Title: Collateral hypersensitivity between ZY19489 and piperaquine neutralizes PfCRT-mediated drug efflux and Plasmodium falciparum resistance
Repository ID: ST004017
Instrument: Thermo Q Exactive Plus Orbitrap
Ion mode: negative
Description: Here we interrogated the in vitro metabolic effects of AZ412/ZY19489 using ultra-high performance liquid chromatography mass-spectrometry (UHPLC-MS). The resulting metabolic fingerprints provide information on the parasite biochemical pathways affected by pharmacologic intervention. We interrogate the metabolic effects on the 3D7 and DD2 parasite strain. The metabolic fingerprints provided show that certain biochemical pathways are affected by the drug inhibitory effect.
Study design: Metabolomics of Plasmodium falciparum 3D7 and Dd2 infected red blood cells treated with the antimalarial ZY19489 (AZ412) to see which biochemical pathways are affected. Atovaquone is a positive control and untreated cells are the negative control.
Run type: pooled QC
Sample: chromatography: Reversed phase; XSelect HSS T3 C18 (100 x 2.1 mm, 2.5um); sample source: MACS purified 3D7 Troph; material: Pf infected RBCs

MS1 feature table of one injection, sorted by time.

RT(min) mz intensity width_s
9.10 147.047 6.7e4 68
9.10 225.114 5.4e4 77
9.11 130.051 5.5e4 11
9.12 219.144 9.0e4 9
9.12 169.049 6.6e4 89
9.14 322.188 9.1e4 299
9.14 100.934 8.5e4 87
9.15 262.167 6.1e4 86
9.20 217.004 5.0e5 95
9.24 322.046 9.5e4 15
9.25 219.144 8.3e4 7
9.32 143.992 3.0e5 8
9.32 161.914 6.7e4 8
9.33 124.984 2.3e5 7
9.33 245.895 5.8e4 8
9.33 219.978 5.6e4 8
9.34 243.900 1.4e5 8
9.36 134.048 1.7e5 3
9.39 219.144 8.3e4 5
9.40 115.077 1.9e5 102
9.43 134.048 1.5e5 172
9.43 219.144 8.8e4 67
9.44 259.023 7.1e4 16
9.48 151.020 7.4e4 8
9.49 280.177 1.3e5 184
9.49 177.022 7.2e4 33
9.51 204.125 1.0e5 217
9.51 100.041 9.2e4 76
9.51 133.032 7.3e4 10
9.51 147.047 6.4e4 9
9.51 85.030 5.7e4 89
9.77 993.660 1.1e5 7
9.79 171.103 4.1e5 3
9.79 662.606 2.5e5 7
9.80 255.234 5.0e5 3
9.80 540.055 2.2e5 9
9.80 694.131 1.1e5 9
9.81 744.108 8.8e4 12
9.95 308.209 1.1e5 129
9.96 217.004 4.5e5 27
10.00 214.182 4.1e5 20
10.07 217.004 4.8e5 5
10.16 157.088 4.0e5 38
10.27 217.004 5.2e5 5
10.28 171.103 4.5e5 39
10.51 171.103 4.2e5 5
10.51 145.051 3.1e5 7
10.55 171.103 4.5e5 3
10.58 219.144 6.0e4 5
10.60 157.088 4.1e5 12
10.64 171.103 4.3e5 4
10.77 171.103 4.5e5 8
10.91 171.103 4.6e5 10
10.93 133.051 5.5e4 9
10.95 219.144 6.4e4 8
11.02 323.030 4.3e5 8
11.03 171.103 4.7e5 5
11.08 171.103 5.1e5 7
11.08 157.088 4.5e5 35
11.09 276.200 5.3e4 64
11.19 171.103 4.7e5 4
11.27 171.103 4.9e5 9
11.35 362.052 3.0e5 7
11.35 369.023 7.9e4 7
11.52 171.103 4.8e5 5
11.65 171.103 5.0e5 7
11.65 157.088 5.0e5 27
11.65 165.039 5.9e4 12
11.69 195.034 9.7e4 11
11.71 157.088 4.6e5 6
11.71 171.067 1.2e5 9
11.73 145.051 6.7e4 13
11.76 158.026 8.5e4 3
11.77 143.035 8.9e4 7
11.78 339.041 9.1e4 10
11.80 157.088 5.0e5 13
11.80 171.103 5.0e5 6
11.80 159.940 7.2e4 118
11.81 172.901 1.4e5 6
11.81 174.899 1.3e5 6
11.82 160.936 2.8e5 129
11.82 177.077 1.5e5 51
11.82 130.945 1.4e5 29
11.84 204.943 7.9e4 44
11.93 153.016 1.2e5 113
11.93 152.020 8.7e4 113
11.93 116.036 8.4e4 57
11.93 197.023 5.8e4 113
11.96 261.039 4.6e5 6
12.01 259.023 6.8e4 7
12.03 159.067 5.3e5 6
12.03 171.103 5.0e5 11
12.03 157.088 4.8e5 11
12.03 265.092 7.0e4 6
12.04 218.104 1.0e5 32
12.04 248.034 8.2e4 6
12.11 219.088 3.2e5 63
12.11 262.130 6.2e4 30
12.15 199.023 6.3e4 7
12.21 171.103 5.0e5 3
12.22 157.088 4.9e5 10
12.27 210.151 2.8e5 8
12.29 226.146 5.3e5 107
12.30 155.036 1.2e5 6
12.32 209.005 5.9e4 190
12.33 151.041 9.9e4 7
12.33 344.282 8.6e4 9
12.37 171.103 4.9e5 3
12.37 202.988 3.6e5 6
12.37 232.120 2.2e5 155
12.37 299.007 1.6e5 24
12.37 284.992 7.7e4 25
12.38 201.026 5.7e4 24
12.39 157.088 5.2e5 18
12.40 202.988 3.9e5 23
12.46 218.007 1.0e5 31
12.47 214.182 5.4e5 10
12.47 245.035 2.5e5 39
12.54 141.056 2.6e5 43
12.54 178.019 5.3e4 64
12.55 172.099 3.9e5 64
12.60 204.125 1.0e5 96
12.60 207.050 6.0e4 26
12.69 219.088 1.6e5 7
12.69 115.004 5.5e4 12
12.70 246.172 1.9e5 249
12.77 247.058 1.0e5 7
12.80 172.099 4.1e5 36
12.80 151.023 9.9e4 174
12.80 155.033 6.9e4 47
12.81 194.031 1.2e5 64
12.81 151.020 1.2e5 114
12.81 200.166 1.1e5 49
12.81 289.214 5.4e4 119
12.82 169.049 4.9e5 48
12.82 150.024 8.3e4 120
12.82 239.035 6.6e4 53
12.85 219.088 1.6e5 5
12.85 147.048 7.2e4 179
12.87 275.090 1.2e5 7
12.89 220.028 9.4e4 53
12.90 131.035 3.9e5 7
12.90 262.039 1.4e5 52
12.91 161.082 9.6e4 8
12.91 173.046 9.5e4 7
12.91 217.035 7.8e4 62
12.94 238.038 8.1e4 53
12.94 261.074 5.6e4 21
12.95 138.057 4.0e5 6
12.95 218.032 1.7e5 59
12.95 263.035 9.6e4 53
12.95 179.015 7.0e4 123
12.96 171.103 5.1e5 28
12.96 219.028 1.3e5 62
12.96 195.027 1.2e5 64
12.96 182.047 7.3e4 6
13.02 157.088 5.4e5 29
13.02 219.088 1.8e5 49
13.02 196.027 5.9e4 109
13.04 247.058 1.3e5 6
13.07 257.040 1.6e5 7
13.08 351.081 1.5e5 5
13.08 373.063 9.7e4 5
13.10 161.046 2.3e5 6
13.11 234.135 5.6e4 119
13.12 187.062 1.3e5 10
13.12 165.039 8.4e4 90
13.15 147.030 2.0e5 8
13.16 363.036 3.7e5 6
13.17 157.088 5.2e5 4
13.17 217.004 4.8e5 4
13.21 217.109 5.7e4 106
13.21 173.046 5.4e4 5
13.22 174.957 3.0e5 26
13.22 157.051 6.5e4 17
13.27 159.011 3.0e5 8
13.27 291.033 1.4e5 7
13.28 171.103 4.7e5 8
13.28 115.004 4.4e5 7
13.28 203.018 1.7e5 8
13.28 245.033 1.4e5 8
13.28 290.036 1.3e5 7
13.28 202.109 1.0e5 23
13.28 411.129 7.1e4 6
13.28 275.023 6.9e4 4
13.28 215.018 6.9e4 6
13.28 289.040 5.3e4 7
13.29 202.022 8.0e4 8
13.30 174.957 4.0e5 5
13.30 158.015 7.3e4 8
13.30 223.025 5.5e4 6
13.31 258.208 8.9e4 25
13.34 260.045 1.0e5 6
13.37 262.130 6.5e4 24
13.39 917.224 6.3e4 4
13.39 165.039 5.6e4 4
13.40 157.087 5.2e5 15
13.40 174.957 4.3e5 6
13.40 145.051 3.4e5 7
13.41 633.129 4.0e5 8
